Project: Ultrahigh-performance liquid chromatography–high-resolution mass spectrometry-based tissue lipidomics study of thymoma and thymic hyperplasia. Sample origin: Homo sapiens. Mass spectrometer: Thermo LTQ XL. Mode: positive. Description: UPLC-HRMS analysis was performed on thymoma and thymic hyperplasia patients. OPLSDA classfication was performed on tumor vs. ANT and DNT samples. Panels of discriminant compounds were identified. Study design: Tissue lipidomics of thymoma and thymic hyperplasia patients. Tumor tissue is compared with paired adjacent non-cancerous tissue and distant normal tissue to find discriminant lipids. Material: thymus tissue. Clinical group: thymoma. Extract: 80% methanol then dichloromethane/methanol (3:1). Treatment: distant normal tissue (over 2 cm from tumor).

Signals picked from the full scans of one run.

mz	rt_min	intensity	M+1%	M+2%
703.830	6.19	1.6e4	67	-
429.466	6.19	1.4e4	-	-
704.777	6.19	1.2e4	-	-
703.714	6.21	2.9e4	-	-
704.668	6.21	2.6e4	-	-
859.615	6.21	2.4e4	-	-
703.819	6.21	1.5e4	-	-
787.533	6.22	1.7e4	-	-
406.329	6.22	1.5e4	-	-
704.533	6.24	2.4e4	-	-
716.566	6.24	2.3e4	-	-
762.548	6.24	1.2e4	-	-
755.053	6.25	2.9e4	-	-
185.377	6.25	2.2e4	-	-
769.596	6.25	1.9e4	-	-
685.565	6.25	1.8e4	-	-
782.867	6.25	1.8e4	-	-
721.584	6.25	1.3e4	-	-
185.492	6.25	1.0e4	-	-
783.492	6.27	3.6e4	-	-
783.687	6.27	2.6e4	-	-
733.578	6.27	1.5e4	-	-
782.353	6.28	3.1e4	-	-
782.784	6.28	3.0e4	-	-
200.111	6.28	2.9e4	-	-
783.430	6.28	2.7e4	82	-
783.744	6.28	2.2e4	-	-
784.520	6.28	1.8e4	-	-
782.997	6.28	1.7e4	63	-
782.111	6.28	1.6e4	-	-
762.049	6.28	1.6e4	-	-
784.785	6.28	1.3e4	-	-
785.784	6.28	1.1e4	-	-
518.490	6.28	1.0e4	-	-
783.638	6.30	6.4e4	52	-
782.454	6.30	5.0e4	39	-
783.703	6.30	3.2e4	58	-
782.304	6.30	2.3e4	131	-
782.985	6.30	1.7e4	64	-
782.124	6.30	1.7e4	-	-
782.975	6.30	1.2e4	-	-
173.907	6.31	5.8e4	-	-
173.796	6.31	5.5e4	-	-
200.108	6.31	4.1e4	-	-
768.592	6.31	4.1e4	-	-
782.337	6.31	3.8e4	217	-
195.770	6.31	3.4e4	-	-
782.221	6.31	2.7e4	52	-
782.827	6.31	2.2e4	59	64
782.918	6.31	2.0e4	81	-
410.762	6.31	1.9e4	-	-
782.902	6.31	1.5e4	125	-
776.255	6.31	1.3e4	-	-
784.147	6.31	1.3e4	116	-
818.603	6.32	3.7e4	44	-
783.711	6.32	3.6e4	53	-
195.896	6.32	3.3e4	-	-
783.443	6.32	2.9e4	76	-
782.230	6.32	2.8e4	149	-
782.188	6.32	2.7e4	62	45
429.476	6.32	2.2e4	-	-
793.563	6.32	2.2e4	73	-
782.254	6.32	2.2e4	-	-
782.834	6.32	2.1e4	60	61
782.929	6.32	2.1e4	-	-
782.950	6.32	2.1e4	94	-
781.574	6.32	2.0e4	89	-
782.246	6.32	2.0e4	-	-
782.963	6.32	1.9e4	-	-
783.812	6.32	1.9e4	70	-
966.315	6.32	1.9e4	-	-
782.062	6.32	1.8e4	219	-
782.156	6.32	1.7e4	-	-
782.875	6.32	1.6e4	106	-
781.977	6.32	1.5e4	200	-
785.436	6.32	1.4e4	-	-
796.583	6.32	1.4e4	63	-
783.952	6.32	1.3e4	-	-
785.146	6.32	1.2e4	-	-
867.524	6.32	1.2e4	-	-
774.735	6.32	1.0e4	-	-
195.645	6.34	7.7e4	15	-
198.243	6.34	6.7e4	-	-
820.523	6.34	6.0e4	39	-
782.311	6.34	3.2e4	91	-
782.295	6.34	3.0e4	101	-
273.494	6.34	2.5e4	-	-
782.207	6.34	2.5e4	-	-
782.271	6.34	2.3e4	-	-
782.147	6.34	2.2e4	-	-
756.056	6.34	2.1e4	-	-
783.844	6.34	1.9e4	61	-
782.237	6.34	1.9e4	-	-
782.178	6.34	1.8e4	-	-
801.542	6.34	1.8e4	123	-
782.174	6.34	1.8e4	-	-
783.360	6.34	1.7e4	195	-
1184.344	6.34	1.6e4	90	-
782.071	6.34	1.6e4	-	-
1165.907	6.34	1.5e4	-	-
788.968	6.34	1.4e4	-	-
782.911	6.34	1.4e4	112	-
198.163	6.34	1.4e4	-	-
785.244	6.34	1.4e4	-	-
198.324	6.34	1.3e4	-	-
783.135	6.34	1.3e4	-	-
792.969	6.34	1.3e4	-	-
785.356	6.34	1.2e4	-	-
623.468	6.34	1.1e4	-	-
783.944	6.34	1.1e4	-	-
782.502	6.35	1.1e5	76	18
782.460	6.35	8.5e4	42	-
782.428	6.35	4.9e4	-	-
782.395	6.35	4.2e4	110	-
783.679	6.35	4.2e4	43	-
783.727	6.35	2.8e4	-	-
898.535	6.35	2.6e4	67	-
783.754	6.35	2.0e4	-	-
782.279	6.35	1.9e4	-	-
782.164	6.35	1.8e4	78	-
783.821	6.35	1.6e4	82	-
814.549	6.35	1.4e4	-	-
783.120	6.35	1.1e4	169	-
782.630	6.37	1.1e5	-	-
782.410	6.37	4.9e4	38	26
783.662	6.37	3.9e4	-	-
782.212	6.37	1.8e4	-	-
783.038	6.37	1.1e4	-	-
1142.299	6.37	9.4e3	-	-
783.481	6.38	3.5e4	-	-
808.519	6.38	3.4e4	-	-
808.646	6.38	2.9e4	69	-
808.695	6.38	2.1e4	-	-
782.260	6.38	2.1e4	-	-
198.857	6.38	1.7e4	-	-
704.634	6.38	1.5e4	-	-
782.444	6.40	3.4e4	-	-
429.485	6.40	2.4e4	-	-
783.858	6.40	1.2e4	-	-
1166.916	6.40	1.2e4	-	-
214.090	6.40	1.1e4	-	-
705.554	6.40	1.1e4	-	-
830.565	6.41	4.4e4	-	-
928.589	6.41	4.3e4	47	-
735.563	6.41	3.9e4	-	-
904.590	6.41	3.2e4	45	-
742.575	6.41	3.1e4	44	-
202.149	6.41	2.8e4	-	-
866.519	6.41	1.9e4	-	-
782.808	6.41	1.8e4	-	-
202.400	6.41	1.4e4	-	-
703.709	6.41	1.3e4	-	-
241.590	6.41	1.2e4	-	-
176.147	6.41	1.2e4	-	-
137.045	6.41	1.2e4	-	-
703.609	6.43	8.8e4	-	-
732.534	6.43	3.6e4	-	-
741.532	6.43	1.5e4	-	-
784.649	6.43	1.2e4	-	-
706.554	6.44	2.5e4	-	-
703.655	6.44	2.3e4	45	-
808.667	6.44	2.3e4	73	-
755.554	6.44	2.1e4	-	-
704.523	6.44	1.7e4	-	-
768.060	6.44	1.3e4	-	-
116.143	6.44	1.2e4	-	-
113.107	6.44	9.6e3	-	-
198.246	6.46	4.3e4	-	-
782.710	6.46	2.6e4	59	-
703.464	6.46	2.1e4	-	-
846.538	6.46	1.8e4	46	-
808.448	6.46	1.7e4	-	-
808.732	6.46	1.5e4	-	-
884.614	6.46	1.5e4	-	-
704.641	6.46	1.5e4	-	-
705.602	6.46	1.0e4	-	-
831.568	6.47	2.8e4	-	-
809.649	6.47	1.7e4	-	-
809.518	6.47	1.6e4	-	-
808.459	6.47	1.6e4	-	-
754.537	6.47	1.3e4	-	-
703.431	6.47	1.1e4	-	-
429.405	6.49	5.1e4	31	-
834.626	6.49	2.5e4	-	-
808.481	6.49	2.3e4	-	-
754.576	6.49	1.7e4	-	-
703.676	6.49	1.7e4	-	-
808.704	6.49	1.6e4	-	-
794.569	6.49	1.2e4	-	-
704.667	6.49	1.1e4	-	-
661.528	6.49	1.1e4	-	-
755.607	6.49	1.0e4	-	-
782.410	6.50	1.6e4	-	-
732.493	6.50	9.9e3	-	-
680.480	6.52	1.5e4	-	-
817.592	6.52	1.4e4	-	-
189.102	6.52	1.3e4	-	-
930.608	6.52	1.2e4	-	-
703.637	6.53	2.9e4	-	-
743.055	6.53	1.4e4	-	-
